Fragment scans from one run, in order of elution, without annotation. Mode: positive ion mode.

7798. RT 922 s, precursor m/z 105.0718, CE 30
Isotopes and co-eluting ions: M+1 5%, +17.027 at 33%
1. '58.066': 4
2. '60.082': 22
3. '72.050': 9
4. '73.046': 57
5. '90.060': 7
6. '91.057': 100
7. '95.049': 3
8. '105.071': 8

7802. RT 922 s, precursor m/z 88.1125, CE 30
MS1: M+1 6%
1. '56.050': 4
2. '60.082': 7
3. '69.071': 3
4. '70.066': 100
5. '72.045': 3
6. '72.999': 12

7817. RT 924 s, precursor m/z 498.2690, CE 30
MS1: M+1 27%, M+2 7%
1. '57.071': 12
2. '58.066': 3
3. '83.050': 3
4. '107.049': 96
5. '108.053': 3
6. '121.066': 3
7. '149.059': 51
8. '150.064': 3
9. '163.113': 4
10. '175.061': 9
11. '203.054': 100
12. '204.060': 6
13. '205.123': 6
14. '217.070': 3
15. '219.175': 5
16. '295.116': 7
17. '323.112': 89
18. '324.116': 7
19. '481.135': 3

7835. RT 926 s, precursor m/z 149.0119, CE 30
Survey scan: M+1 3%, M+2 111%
1. '84.960': 100
2. '114.914': 17
3. '121.029': 34

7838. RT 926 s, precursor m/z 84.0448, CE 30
1. '55.055': 17
2. '56.050': 24
3. '84.045': 100

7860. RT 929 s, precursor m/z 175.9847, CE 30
1. '72.938': 3
2. '74.938': 6
3. '84.960': 8
4. '86.007': 2
5. '88.022': 100
6. '89.026': 3
7. '98.961': 3
8. '113.964': 3
9. '114.957': 41
10. '115.964': 21
11. '116.972': 17
12. '117.980': 35
13. '130.033': 86
14. '131.036': 5
15. '131.995': 2
16. '132.967': 15
17. '133.101': 2
18. '133.974': 3
19. '142.960': 2
20. '143.959': 8
21. '149.023': 4
22. '161.969': 9

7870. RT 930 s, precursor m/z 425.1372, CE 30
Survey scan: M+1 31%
1. '121.029': 100
2. '122.031': 4
3. '331.095': 42
4. '332.097': 5
5. '383.125': 3
6. '425.141': 69

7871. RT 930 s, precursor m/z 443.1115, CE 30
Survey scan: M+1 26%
1. '121.029': 10
2. '258.039': 3
3. '349.069': 2
4. '425.100': 100
5. '426.108': 15
6. '443.110': 7

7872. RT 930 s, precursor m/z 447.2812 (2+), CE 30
1. '71.086': 34
2. '72.885': 4
3. '85.102': 38
4. '87.045': 9
5. '88.076': 4
6. '89.060': 54
7. '97.065': 4
8. '102.068': 5
9. '105.071': 100
10. '106.074': 7
11. '119.087': 4
12. '121.066': 31
13. '123.080': 4
14. '131.085': 4
15. '133.087': 29
16. '147.081': 10
17. '149.023': 38
18. '156.802': 4
19. '165.091': 9
20. '177.113': 7
21. '334.527': 4
22. '687.750': 4

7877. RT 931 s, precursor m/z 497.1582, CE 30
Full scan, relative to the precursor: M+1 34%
1. '57.071': 4
2. '87.044': 2
3. '107.050': 4
4. '115.039': 9
5. '121.029': 24
6. '123.082': 2
7. '149.059': 4
8. '203.054': 6
9. '305.080': 10
10. '323.112': 4
11. '371.090': 5
12. '383.132': 3
13. '409.106': 16
14. '410.113': 3
15. '419.128': 5
16. '437.138': 36
17. '438.145': 5
18. '465.131': 100
19. '466.142': 16

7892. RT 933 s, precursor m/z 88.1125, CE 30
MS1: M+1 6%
1. '56.050': 4
2. '60.082': 6
3. '61.012': 2
4. '68.050': 3
5. '69.071': 2
6. '70.066': 100
7. '72.045': 3
8. '72.999': 15

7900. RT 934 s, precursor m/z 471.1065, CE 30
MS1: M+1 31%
1. '89.060': 3
2. '121.029': 2
3. '165.018': 7
4. '410.105': 2
5. '435.090': 100
6. '436.090': 17
7. '453.096': 92
8. '454.103': 15
9. '467.116': 11
10. '468.113': 2
11. '471.105': 5

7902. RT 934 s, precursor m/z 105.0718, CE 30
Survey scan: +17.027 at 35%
1. '60.082': 18
2. '72.050': 6
3. '73.046': 51
4. '90.060': 8
5. '91.057': 100
6. '105.070': 12

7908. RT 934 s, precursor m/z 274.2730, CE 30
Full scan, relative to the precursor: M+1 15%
1. '57.071': 5
2. '69.071': 4
3. '71.086': 4
4. '81.071': 4
5. '83.086': 6
6. '85.102': 2
7. '95.086': 7
8. '97.102': 5
9. '101.060': 2
10. '106.087': 2
11. '109.102': 8
12. '111.118': 3
13. '113.097': 2
14. '121.102': 2
15. '123.117': 5
16. '135.118': 2
17. '137.133': 5
18. '193.195': 2
19. '203.181': 3
20. '211.207': 3
21. '256.264': 2
22. '274.273': 100

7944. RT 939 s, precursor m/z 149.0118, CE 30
1. '65.039': 6
2. '84.960': 14
3. '93.033': 5
4. '121.029': 100
5. '122.032': 3

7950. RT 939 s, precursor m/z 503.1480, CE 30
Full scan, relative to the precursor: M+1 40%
1. '121.029': 100
2. '122.032': 3
3. '409.106': 44
4. '410.113': 6
5. '503.153': 61

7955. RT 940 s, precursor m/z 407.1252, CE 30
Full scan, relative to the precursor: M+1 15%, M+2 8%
1. '57.071': 5
2. '100.112': 3
3. '145.954': 6
4. '188.959': 4
5. '219.174': 100
6. '220.178': 10
7. '251.046': 4
8. '280.062': 4
9. '283.263': 4
10. '305.161': 4
11. '316.099': 27
12. '318.114': 9
13. '319.100': 37
14. '320.098': 4
15. '329.178': 7
16. '334.110': 12
17. '336.123': 51
18. '337.107': 13
19. '347.184': 4
20. '348.125': 6
21. '351.126': 6
22. '361.119': 14

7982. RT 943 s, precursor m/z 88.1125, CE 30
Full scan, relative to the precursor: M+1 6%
1. '55.055': 4
2. '56.050': 5
3. '60.082': 8
4. '69.071': 4
5. '70.066': 100
6. '72.045': 2
7. '72.999': 13

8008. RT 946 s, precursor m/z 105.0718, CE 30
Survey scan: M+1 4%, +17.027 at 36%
1. '53.039': 3
2. '58.066': 5
3. '60.082': 25
4. '63.095': 3
5. '72.050': 3
6. '73.046': 61
7. '74.024': 3
8. '79.054': 3
9. '90.060': 6
10. '91.057': 100

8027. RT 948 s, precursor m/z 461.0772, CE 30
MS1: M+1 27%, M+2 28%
1. '57.071': 2
2. '70.000': 4
3. '71.086': 2
4. '74.097': 3
5. '154.989': 100
6. '155.993': 5
7. '333.076': 42
8. '334.080': 5
9. '443.066': 65
10. '444.076': 8
11. '461.075': 37

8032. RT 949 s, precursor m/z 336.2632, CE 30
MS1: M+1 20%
1. '71.086': 2
2. '83.086': 2
3. '95.086': 4
4. '109.101': 4
5. '123.080': 3
6. '219.175': 100
7. '220.178': 7
8. '258.863': 2
9. '308.896': 3

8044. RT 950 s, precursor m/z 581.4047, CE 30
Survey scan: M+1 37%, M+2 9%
1. '219.175': 100
2. '220.178': 7

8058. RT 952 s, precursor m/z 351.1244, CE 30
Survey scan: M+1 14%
1. '57.071': 3
2. '60.082': 24
3. '81.071': 3
4. '95.086': 2
5. '109.101': 3
6. '219.175': 43
7. '220.178': 3
8. '235.004': 5
9. '251.038': 3
10. '267.031': 2
11. '275.110': 26
12. '276.113': 2
13. '277.051': 2
14. '279.069': 3
15. '291.067': 7
16. '303.069': 3
17. '305.080': 4
18. '319.101': 100
19. '320.104': 10
20. '337.108': 32
21. '338.113': 3
22. '351.126': 11

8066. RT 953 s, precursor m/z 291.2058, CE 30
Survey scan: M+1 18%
1. '219.175': 100
2. '220.178': 8

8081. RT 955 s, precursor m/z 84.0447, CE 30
1. '55.055': 15
2. '56.050': 23
3. '56.966': 1
4. '84.045': 100

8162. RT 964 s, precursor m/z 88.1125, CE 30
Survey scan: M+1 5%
1. '55.055': 1
2. '56.051': 1
3. '57.035': 1
4. '60.082': 2
5. '68.050': 1
6. '69.071': 1
7. '70.066': 25
8. '71.069': 1
9. '72.045': 1
10. '72.999': 4
11. '88.113': 100

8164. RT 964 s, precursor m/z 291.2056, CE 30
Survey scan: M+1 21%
1. '219.175': 100
2. '220.178': 7

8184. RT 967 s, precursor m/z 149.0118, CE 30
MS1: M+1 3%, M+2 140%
1. '72.097': 18
2. '84.961': 100
3. '105.034': 21
4. '121.029': 65

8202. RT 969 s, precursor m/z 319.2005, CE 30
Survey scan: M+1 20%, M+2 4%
1. '219.175': 100
2. '220.178': 8

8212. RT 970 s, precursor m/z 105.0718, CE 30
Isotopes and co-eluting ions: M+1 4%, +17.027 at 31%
1. '58.066': 3
2. '60.082': 33
3. '72.050': 5
4. '73.046': 63
5. '77.041': 3
6. '79.055': 3
7. '90.060': 9
8. '91.057': 100

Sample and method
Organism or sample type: Homo sapiens
Acquired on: Agilent 6545 QTOF
Extract: 80% methanol
Strain: MDA-MB-231
Material: breast cancer cells
Genotype: KDM2B knockdown (shKDM2B)
Sample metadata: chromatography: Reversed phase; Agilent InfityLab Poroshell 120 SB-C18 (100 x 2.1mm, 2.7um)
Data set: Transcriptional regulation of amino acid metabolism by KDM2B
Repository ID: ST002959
